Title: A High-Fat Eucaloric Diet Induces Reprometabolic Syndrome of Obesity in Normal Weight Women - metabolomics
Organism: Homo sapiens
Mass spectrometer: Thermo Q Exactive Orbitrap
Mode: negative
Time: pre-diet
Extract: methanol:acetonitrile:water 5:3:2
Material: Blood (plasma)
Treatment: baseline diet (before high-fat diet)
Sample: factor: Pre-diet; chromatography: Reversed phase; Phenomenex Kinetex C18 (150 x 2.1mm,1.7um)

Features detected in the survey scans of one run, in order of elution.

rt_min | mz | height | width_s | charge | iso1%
3.68 | 107.011 | 1.6e5 | 12 | - | -
3.68 | 212.057 | 1.6e5 | 30 | - | -
3.68 | 190.036 | 1.6e5 | 6 | - | -
3.68 | 189.041 | 1.5e5 | 15 | - | -
3.68 | 212.069 | 1.5e5 | 23 | - | -
3.68 | 208.062 | 1.4e5 | 5 | - | -
3.68 | 214.092 | 1.4e5 | 32 | - | -
3.68 | 235.074 | 1.4e5 | 6 | - | -
3.68 | 121.003 | 1.4e5 | 26 | - | -
3.68 | 92.032 | 1.3e5 | 44 | - | -
3.68 | 93.019 | 1.3e5 | 5 | - | -
3.68 | 160.025 | 1.3e5 | 6 | - | -
3.68 | 149.009 | 1.3e5 | 4 | - | -
3.68 | 96.019 | 1.3e5 | 16 | - | -
3.68 | 184.026 | 1.2e5 | 7 | - | -
3.68 | 168.031 | 1.2e5 | 8 | - | -
3.68 | 204.052 | 1.2e5 | 13 | - | -
3.68 | 253.085 | 1.2e5 | 3 | - | -
3.68 | 214.084 | 1.2e5 | 32 | - | -
3.68 | 256.095 | 1.1e5 | 44 | - | -
3.68 | 253.096 | 1.1e5 | 25 | - | -
3.68 | 216.052 | 1.1e5 | 29 | - | -
3.68 | 157.015 | 1.1e5 | 8 | - | -
3.68 | 103.016 | 1.1e5 | 5 | - | -
3.68 | 202.037 | 1.1e5 | 15 | - | -
3.68 | 148.025 | 9.9e4 | 4 | - | -
3.68 | 203.068 | 9.7e4 | 15 | - | -
3.68 | 128.024 | 9.5e4 | 27 | - | -
3.68 | 142.015 | 9.4e4 | 8 | - | -
3.68 | 318.122 | 9.2e4 | 18 | - | -
3.68 | 195.042 | 8.9e4 | 3 | - | -
3.68 | 171.042 | 8.7e4 | 4 | - | -
3.68 | 199.037 | 8.2e4 | 3 | - | -
3.68 | 105.019 | 8.0e4 | 8 | - | -
3.68 | 139.014 | 8.0e4 | 7 | - | -
3.68 | 320.138 | 7.7e4 | 3 | - | -
3.68 | 225.053 | 7.7e4 | 6 | - | -
3.68 | 166.025 | 7.7e4 | 3 | - | -
3.68 | 180.041 | 7.2e4 | 6 | - | -
3.68 | 128.009 | 5.8e4 | 7 | - | -
3.69 | 150.049 | 6.1e4 | 8 | - | -
3.69 | 160.014 | 6.0e4 | 8 | - | -
3.70 | 205.966 | 1.1e5 | 13 | - | -
3.70 | 117.027 | 9.1e4 | 23 | - | -
3.71 | 181.051 | 2.0e5 | 24 | - | -
3.71 | 182.950 | 2.0e5 | 12 | - | -
3.71 | 132.922 | 1.8e5 | 8 | - | -
3.71 | 319.143 | 1.2e5 | 34 | - | -
3.71 | 307.143 | 1.2e5 | 6 | - | -
3.71 | 159.999 | 1.1e5 | 27 | - | -
3.71 | 127.014 | 1.0e5 | 16 | - | -
3.71 | 180.033 | 9.1e4 | 5 | - | -
3.71 | 238.093 | 8.9e4 | 10 | - | -
3.71 | 190.109 | 8.9e4 | 11 | - | -
3.71 | 254.080 | 8.4e4 | 13 | - | -
3.71 | 266.080 | 7.9e4 | 2 | - | -
3.71 | 200.077 | 7.7e4 | 6 | - | -
3.71 | 294.111 | 7.0e4 | 3 | - | -
3.71 | 280.095 | 7.0e4 | 5 | - | -
3.71 | 242.080 | 6.1e4 | 2 | - | -
3.71 | 214.859 | 5.7e4 | 5 | - | -
3.73 | 259.095 | 6.9e4 | 6 | - | -
3.73 | 306.123 | 6.8e4 | 7 | - | -
3.73 | 248.080 | 1.0e5 | 6 | - | -
3.73 | 139.061 | 5.2e4 | 3 | - | -
3.74 | 156.944 | 2.5e5 | 9 | - | -
3.74 | 201.957 | 1.5e5 | 8 | - | -
3.74 | 185.074 | 1.3e5 | 3 | - | -
3.74 | 178.066 | 9.3e4 | 7 | - | -
3.74 | 100.925 | 7.6e4 | 10 | - | -
3.74 | 253.217 | 7.2e4 | 3 | - | -
3.74 | 206.076 | 7.1e4 | 7 | - | -
3.74 | 92.013 | 5.9e4 | 5 | - | -
3.74 | 201.053 | 5.7e4 | 3 | - | -
3.74 | 121.039 | 4.1e5 | 44 | - | -
3.74 | 93.044 | 1.4e5 | 45 | - | -
3.74 | 190.062 | 9.8e4 | 45 | - | -
3.74 | 94.028 | 9.3e4 | 28 | - | -
3.74 | 160.087 | 9.0e4 | 8 | - | -
3.74 | 192.082 | 8.6e4 | 3 | - | -
3.74 | 262.988 | 8.6e4 | 8 | - | -
3.74 | 106.028 | 8.2e4 | 2 | - | -
3.74 | 66.016 | 8.0e4 | 14 | - | -
3.74 | 140.939 | 7.9e4 | 12 | - | -
3.74 | 162.086 | 7.8e4 | 2 | - | -
3.74 | 147.055 | 6.7e4 | 3 | - | -
3.74 | 215.093 | 6.5e4 | 5 | - | -
3.74 | 211.082 | 5.9e4 | 3 | - | -
3.74 | 203.105 | 5.8e4 | 4 | - | -
3.74 | 125.928 | 5.7e4 | 2 | - | -
3.74 | 112.003 | 5.2e4 | 3 | - | -
3.75 | 594.376 | 9.0e4 | 5 | - | -
3.75 | 167.045 | 6.4e4 | 2 | - | -
3.75 | 453.271 | 6.2e4 | 4 | - | -
3.75 | 700.530 | 3.0e5 | 3 | 1 | 31
3.75 | 194.049 | 2.5e5 | 2 | - | -
3.75 | 794.573 | 1.9e5 | 3 | - | -
3.75 | 898.492 | 1.6e5 | 4 | 1 | 67
3.75 | 288.073 | 1.6e5 | 1 | - | -
3.75 | 744.556 | 1.6e5 | 4 | - | -
3.75 | 134.893 | 1.4e5 | 4 | - | -
3.75 | 922.492 | 1.2e5 | 3 | 1 | 87
3.75 | 688.582 | 9.3e4 | 2 | - | -
3.75 | 612.386 | 8.9e4 | 2 | - | -
3.75 | 403.325 | 7.6e4 | 3 | - | -
3.75 | 151.070 | 7.4e4 | 3 | - | -
3.75 | 861.552 | 6.5e4 | 3 | - | -
3.76 | 871.692 | 6.9e4 | 7 | - | -
3.76 | 766.540 | 5.6e4 | 2 | - | -
3.76 | 241.217 | 5.3e4 | 1 | - | -
3.76 | 521.387 | 4.6e4 | 1 | - | -
3.76 | 80.729 | 4.3e4 | 2 | - | -
3.76 | 874.492 | 3.2e4 | 2 | - | -
3.77 | 790.562 | 4.1e5 | 6 | 1 | 53
3.77 | 818.592 | 2.5e5 | 3 | 1 | 48
3.77 | 890.593 | 2.1e5 | 3 | 1 | 49
3.77 | 820.607 | 1.1e5 | 3 | 1 | 41
3.77 | 795.575 | 8.8e4 | 2 | - | -
3.77 | 93.399 | 8.8e4 | 2 | - | -
3.77 | 844.609 | 7.5e4 | 1 | - | -
3.77 | 91.841 | 7.0e4 | 2 | - | -
3.77 | 96.066 | 5.4e4 | 4 | - | -
3.78 | 256.846 | 3.0e5 | 9 | - | -
3.78 | 351.203 | 1.5e5 | 3 | - | -
3.78 | 94.508 | 4.7e4 | 1 | - | -
3.78 | 91.953 | 3.7e4 | 1 | - | -
3.78 | 160.935 | 3.8e5 | 5 | - | -
3.78 | 830.592 | 7.3e4 | 3 | 1 | 41
3.78 | 300.157 | 6.0e4 | 1 | - | -
3.78 | 257.847 | 5.9e4 | 10 | - | -
3.78 | 207.105 | 5.7e4 | 3 | - | -
3.78 | 174.886 | 5.5e4 | 5 | - | -
3.78 | 239.060 | 3.9e4 | 3 | - | -
3.78 | 144.066 | 3.6e4 | 2 | - | -
3.79 | 876.577 | 2.3e5 | 3 | 1 | 60
3.79 | 91.842 | 1.1e5 | 2 | - | -
3.79 | 164.034 | 6.8e4 | 1 | - | -
3.79 | 201.906 | 6.5e4 | 5 | - | -
3.79 | 180.972 | 4.2e5 | 2 | - | -
3.79 | 91.002 | 3.9e5 | 2 | - | -
3.79 | 285.083 | 3.4e5 | 4 | - | -
3.79 | 248.961 | 3.4e5 | 2 | - | -
3.79 | 804.576 | 3.1e5 | 4 | 1 | 50
3.79 | 101.932 | 3.0e5 | 3 | - | -
3.79 | 173.056 | 2.7e5 | 1 | - | -
3.79 | 201.088 | 2.1e5 | 2 | - | -
3.79 | 128.958 | 2.0e5 | 3 | - | -
3.79 | 116.034 | 1.9e5 | 2 | - | -
3.79 | 894.548 | 1.7e5 | 3 | 1 | 45
3.79 | 210.044 | 1.7e5 | 1 | - | -
3.79 | 145.923 | 1.5e5 | 4 | - | -
3.79 | 316.948 | 1.3e5 | 2 | - | -
3.79 | 524.279 | 1.2e5 | 3 | 1 | 26
3.79 | 98.938 | 1.2e5 | 2 | - | -
3.79 | 102.955 | 1.1e5 | 3 | - | -
3.79 | 154.996 | 1.1e5 | 1 | - | -
3.79 | 159.040 | 1.1e5 | 2 | - | -
3.79 | 129.975 | 1.1e5 | 3 | - | -
3.79 | 918.548 | 1.0e5 | 2 | 1 | 49
3.79 | 102.931 | 9.1e4 | 3 | - | -
3.79 | 102.018 | 8.3e4 | 2 | - | -
3.79 | 252.904 | 8.3e4 | 2 | - | -
3.79 | 341.109 | 7.6e4 | 3 | - | -
3.79 | 857.677 | 7.4e4 | 4 | 1 | 45
3.79 | 320.891 | 7.3e4 | 2 | - | -
3.79 | 142.928 | 7.3e4 | 4 | - | -
3.79 | 342.873 | 6.7e4 | 1 | - | -
3.79 | 167.020 | 6.5e4 | 3 | - | -
3.79 | 202.047 | 5.3e4 | 1 | - | -
3.79 | 113.925 | 5.2e4 | 1 | - | -
3.79 | 130.050 | 5.1e4 | 3 | - | -
3.79 | 844.533 | 4.8e4 | 2 | - | -
3.79 | 846.548 | 4.7e4 | 3 | - | -
3.79 | 264.935 | 4.5e4 | 2 | - | -
3.79 | 142.050 | 4.4e4 | 38 | - | -
3.79 | 104.953 | 4.0e4 | 2 | - | -
3.79 | 168.033 | 3.7e4 | 1 | - | -
3.79 | 170.081 | 3.5e4 | 1 | - | -
3.79 | 94.620 | 3.4e4 | 1 | - | -
3.79 | 89.175 | 3.0e4 | 1 | - | -
3.80 | 564.331 | 3.6e5 | 3 | 1 | 32
3.80 | 196.022 | 3.4e5 | 1 | - | -
3.80 | 262.976 | 2.6e5 | 2 | - | -
3.80 | 194.988 | 2.1e5 | 3 | - | -
3.80 | 330.964 | 1.6e5 | 2 | - | -
3.80 | 387.115 | 1.3e5 | 2 | - | -
3.80 | 342.000 | 1.1e5 | 2 | - | -
3.80 | 87.019 | 1.0e5 | 3 | - | -
3.80 | 461.965 | 9.6e4 | 2 | - | -
3.80 | 908.564 | 9.5e4 | 4 | 1 | 41
3.80 | 538.316 | 8.1e4 | 4 | - | -
3.80 | 274.886 | 8.1e4 | 2 | - | -
3.80 | 105.018 | 7.6e4 | 9 | - | -
3.80 | 185.915 | 7.4e4 | 2 | - | -
3.80 | 636.351 | 7.3e4 | 3 | - | -
3.80 | 117.054 | 6.3e4 | 26 | - | -
3.80 | 666.400 | 5.8e4 | 5 | - | -
3.80 | 216.062 | 5.5e4 | 2 | - | -
3.80 | 443.921 | 5.3e4 | 2 | - | -
3.80 | 398.951 | 5.2e4 | 1 | - | -
3.80 | 84.989 | 4.5e4 | 3 | - | -
3.80 | 189.016 | 4.4e4 | 3 | - | -
3.80 | 266.919 | 3.7e4 | 3 | - | -
3.80 | 125.023 | 2.5e4 | 2 | - | -
3.80 | 71.012 | 1.6e5 | 19 | - | -
3.80 | 480.310 | 1.1e5 | 6 | 1 | 33
3.80 | 634.335 | 7.4e4 | 3 | - | -
3.80 | 131.070 | 5.2e4 | 20 | - | -
3.80 | 401.131 | 5.0e4 | 3 | - | -
3.80 | 344.980 | 4.3e4 | 2 | - | -
3.81 | 155.990 | 2.5e5 | 2 | - | -
3.81 | 348.998 | 9.8e4 | 3 | - | -
3.81 | 276.992 | 7.5e4 | 2 | - | -
3.81 | 932.564 | 5.2e4 | 3 | - | -
3.81 | 167.996 | 4.1e4 | 2 | - | -
3.81 | 368.986 | 4.1e4 | 1 | - | -
3.82 | 347.004 | 2.6e5 | 3 | - | -
3.82 | 348.001 | 2.1e5 | 4 | - | -
3.82 | 476.279 | 1.4e5 | 3 | 1 | 26
3.82 | 172.997 | 1.3e5 | 4 | - | -
3.82 | 209.004 | 1.1e5 | 2 | - | -
3.82 | 170.006 | 8.0e4 | 1 | - | -
3.82 | 478.295 | 7.9e4 | 4 | - | -
3.82 | 648.351 | 7.2e4 | 3 | - | -
3.82 | 203.082 | 6.4e4 | 2 | - | -
3.82 | 650.367 | 5.3e4 | 4 | - | -
3.82 | 652.384 | 5.1e4 | 4 | - | -
3.82 | 115.002 | 4.4e4 | 17 | - | -
3.82 | 199.170 | 4.2e4 | 7 | - | -
3.82 | 138.019 | 3.8e4 | 4 | - | -
3.82 | 240.161 | 3.3e4 | 4 | - | -
3.82 | 203.067 | 3.2e4 | 2 | - | -
3.82 | 156.990 | 3.2e5 | 3 | - | -
3.82 | 578.347 | 3.1e5 | 4 | - | -
3.82 | 602.347 | 2.5e5 | 4 | 1 | 38
3.82 | 588.331 | 2.1e5 | 4 | 1 | 36
3.82 | 129.054 | 2.0e5 | 28 | - | -
3.82 | 142.974 | 1.9e5 | 4 | - | -
3.82 | 198.931 | 9.8e4 | 9 | - | -
3.82 | 552.332 | 9.4e4 | 4 | - | -
3.82 | 137.023 | 8.4e4 | 5 | - | -
3.82 | 786.530 | 8.3e4 | 4 | 1 | 56
3.82 | 761.583 | 8.0e4 | 2 | 1 | 56
3.82 | 145.032 | 7.1e4 | 12 | - | -
3.82 | 223.020 | 6.9e4 | 2 | - | -
3.82 | 241.092 | 6.4e4 | 4 | - | -
3.82 | 747.567 | 6.0e4 | 4 | - | -
3.82 | 834.529 | 4.6e4 | 4 | - | -
3.82 | 680.416 | 4.6e4 | 3 | - | -
3.82 | 506.326 | 4.3e4 | 4 | - | -
3.82 | 182.950 | 4.2e4 | 14 | - | -
3.82 | 160.024 | 4.1e4 | 4 | - | -
3.82 | 664.383 | 4.1e4 | 3 | - | -
3.82 | 922.580 | 4.0e4 | 2 | - | -
3.82 | 240.077 | 3.6e4 | 4 | - | -
3.82 | 168.989 | 3.2e4 | 3 | - | -
3.82 | 93.511 | 3.0e4 | 1 | - | -
3.82 | 269.213 | 2.8e4 | 3 | - | -
3.83 | 117.018 | 1.6e5 | 5 | - | -
3.83 | 156.944 | 1.6e5 | 6 | - | -
3.83 | 164.071 | 4.4e4 | 3 | - | -
3.83 | 289.946 | 3.7e4 | 6 | - | -
3.83 | 892.601 | 3.6e4 | 2 | - | -
3.83 | 450.263 | 3.4e4 | 2 | - | -
3.83 | 187.097 | 1.9e5 | 5 | - | -
3.83 | 165.018 | 1.1e5 | 7 | - | -
3.83 | 215.009 | 8.2e4 | 17 | - | -
3.83 | 114.055 | 6.7e4 | 5 | - | -
3.83 | 187.119 | 5.0e4 | 2 | - | -
3.84 | 116.924 | 3.0e5 | 1 | - | -
3.84 | 213.085 | 4.6e4 | 6 | - | -
3.84 | 138.970 | 3.8e4 | 6 | - | -
3.84 | 114.948 | 5.7e4 | 5 | - | -
3.84 | 217.046 | 5.3e4 | 6 | - | -
3.84 | 201.113 | 4.9e4 | 4 | - | -
3.84 | 640.294 | 4.7e4 | 6 | - | -
3.84 | 183.934 | 4.6e4 | 3 | - | -
3.84 | 127.039 | 3.7e4 | 5 | - | -
3.85 | 88.039 | 1.1e5 | 3 | - | -
3.85 | 173.129 | 8.0e4 | 4 | - | -
3.85 | 638.278 | 6.2e4 | 6 | - | -
3.85 | 241.145 | 5.2e4 | 10 | - | -
3.85 | 116.936 | 4.9e4 | 4 | - | -
3.85 | 99.007 | 4.7e4 | 9 | - | -
3.85 | 171.047 | 4.6e4 | 14 | - | -
3.85 | 171.077 | 4.6e4 | 28 | - | -
3.85 | 176.894 | 4.5e4 | 2 | - | -
3.85 | 201.088 | 4.3e4 | 2 | - | -
3.85 | 299.045 | 4.1e4 | 10 | - | -
3.85 | 584.385 | 4.1e4 | 4 | - | -
3.85 | 810.530 | 3.1e4 | 5 | - | -
3.86 | 239.078 | 4.0e5 | 16 | - | -
3.86 | 500.279 | 3.2e5 | 5 | 1 | 26
3.86 | 131.081 | 2.6e5 | 9 | - | -
3.86 | 299.099 | 2.2e5 | 11 | - | -
3.86 | 281.249 | 1.8e5 | 7 | 1 | 20
3.86 | 174.933 | 1.3e5 | 14 | - | -
3.86 | 145.061 | 1.3e5 | 4 | - | -
3.86 | 80.024 | 1.1e5 | 8 | - | -
3.86 | 365.219 | 9.5e4 | 5 | - | -
3.86 | 143.070 | 8.7e4 | 27 | - | -
3.86 | 201.957 | 8.6e4 | 7 | - | -
3.86 | 157.086 | 7.9e4 | 20 | - | -
3.86 | 236.977 | 6.7e4 | 12 | - | -
3.86 | 146.024 | 6.6e4 | 19 | - | -
3.86 | 203.030 | 6.1e4 | 6 | - | -
3.86 | 171.138 | 5.5e4 | 33 | - | -
3.86 | 279.233 | 5.5e4 | 8 | - | -
3.86 | 116.940 | 5.3e4 | 7 | - | -
3.86 | 305.198 | 4.9e4 | 4 | - | -
3.86 | 165.041 | 2.7e4 | 2 | - | -
3.86 | 233.867 | 1.2e5 | 9 | - | -
3.86 | 171.498 | 7.3e4 | 5 | - | -
3.86 | 227.202 | 6.9e4 | 7 | - | -
3.86 | 126.055 | 4.6e4 | 27 | - | -
3.86 | 241.075 | 3.7e4 | 4 | - | -
3.87 | 232.869 | 1.3e5 | 12 | - | -
3.87 | 201.135 | 9.6e4 | 4 | - | -
3.87 | 171.019 | 5.0e4 | 11 | - | -
3.87 | 241.217 | 2.7e4 | 2 | - | -
3.87 | 375.294 | 1.9e5 | 5 | 1 | 24
3.87 | 81.044 | 1.2e5 | 25 | - | -
3.87 | 171.102 | 9.0e4 | 11 | - | -
3.87 | 155.035 | 5.7e4 | 10 | - | -
3.87 | 302.964 | 5.6e4 | 9 | - | -
3.87 | 622.335 | 4.0e4 | 5 | - | -
3.87 | 232.975 | 3.3e4 | 4 | - | -
3.88 | 556.353 | 7.0e4 | 6 | - | -
3.88 | 212.094 | 7.0e4 | 11 | - | -
3.88 | 137.071 | 5.5e4 | 26 | - | -
3.88 | 116.923 | 3.6e5 | 4 | - | -
3.88 | 116.933 | 2.6e5 | 5 | - | -
3.88 | 103.002 | 1.4e5 | 5 | - | -
3.88 | 219.851 | 1.2e5 | 13 | - | -
3.88 | 116.071 | 7.6e4 | 6 | - | -
3.88 | 297.244 | 5.1e4 | 5 | - | -
3.88 | 117.923 | 4.2e4 | 6 | - | -
3.88 | 142.982 | 4.2e4 | 25 | - | -
3.88 | 160.070 | 3.6e4 | 12 | - | -
3.88 | 316.779 | 3.3e4 | 2 | - | -
3.88 | 151.070 | 3.1e4 | 3 | - | -
3.89 | 221.958 | 4.1e5 | 15 | - | -
3.89 | 257.925 | 3.9e5 | 20 | - | -
3.89 | 612.262 | 1.1e5 | 5 | 1 | 48
3.89 | 211.919 | 1.0e5 | 24 | - | -
3.89 | 130.964 | 7.1e4 | 16 | - | -
3.89 | 325.913 | 7.1e4 | 9 | - | -
3.89 | 119.043 | 4.4e4 | 21 | - | -
3.89 | 84.020 | 4.1e4 | 4 | - | -
3.89 | 112.936 | 3.8e4 | 5 | - | -
3.89 | 172.070 | 3.7e4 | 7 | - | -
3.89 | 274.883 | 2.9e4 | 2 | - | -
3.90 | 242.080 | 7.6e4 | 5 | - | -
3.90 | 174.863 | 6.7e4 | 11 | - | -
3.90 | 228.064 | 6.3e4 | 6 | - | -
3.90 | 168.042 | 5.6e4 | 7 | - | -
3.90 | 608.319 | 5.6e4 | 9 | - | -
3.90 | 339.928 | 5.1e4 | 8 | - | -
3.90 | 240.982 | 4.4e4 | 5 | - | -
3.90 | 258.940 | 4.0e4 | 9 | - | -
3.90 | 230.105 | 3.7e4 | 19 | - | -
3.90 | 131.045 | 3.6e4 | 6 | - | -
3.90 | 240.161 | 3.6e4 | 3 | - | -
3.90 | 134.896 | 3.6e4 | 3 | - | -
3.90 | 129.045 | 3.2e4 | 13 | - | -
3.90 | 240.077 | 3.0e4 | 4 | - | -
3.90 | 177.967 | 3.7e5 | 16 | - | -
3.90 | 555.350 | 3.1e5 | 6 | - | -
3.90 | 271.941 | 2.7e5 | 18 | - | -
3.90 | 541.335 | 2.3e5 | 7 | 1 | 20
3.90 | 116.948 | 6.5e4 | 14 | - | -
3.90 | 290.964 | 5.0e4 | 7 | - | -
3.90 | 288.948 | 4.3e4 | 8 | - | -
3.90 | 202.029 | 3.6e4 | 3 | - | -
3.90 | 175.861 | 3.3e4 | 9 | - | -
3.91 | 100.003 | 1.9e5 | 10 | - | -
3.91 | 176.970 | 1.3e5 | 25 | - | -
3.91 | 142.943 | 7.5e4 | 12 | - | -
3.91 | 238.969 | 6.9e4 | 14 | - | -
3.91 | 304.980 | 4.2e4 | 5 | - | -
3.91 | 269.013 | 4.1e4 | 5 | - | -
3.91 | 230.909 | 4.1e4 | 13 | - | -
3.91 | 283.029 | 2.7e4 | 3 | - | -
3.91 | 207.942 | 1.6e5 | 15 | - | -
3.91 | 130.086 | 9.8e4 | 7 | - | -
3.91 | 201.089 | 2.8e4 | 7 | - | -
3.92 | 232.925 | 2.2e5 | 18 | - | -
3.92 | 118.923 | 2.1e5 | 8 | - | -
3.92 | 222.955 | 1.9e5 | 18 | - | -
3.92 | 163.952 | 1.6e5 | 18 | - | -
3.92 | 202.025 | 1.4e5 | 14 | - | -
3.92 | 208.940 | 8.2e4 | 15 | - | -
3.92 | 276.874 | 7.0e4 | 2 | - | -
3.92 | 254.997 | 4.9e4 | 6 | - | -
3.92 | 192.928 | 4.5e4 | 12 | - | -
3.92 | 146.994 | 4.5e4 | 7 | - | -
3.92 | 213.935 | 3.6e4 | 15 | - | -
3.92 | 210.931 | 3.5e4 | 3 | - | -
3.92 | 200.057 | 3.4e4 | 3 | - | -
3.92 | 352.857 | 2.8e4 | 2 | - | -
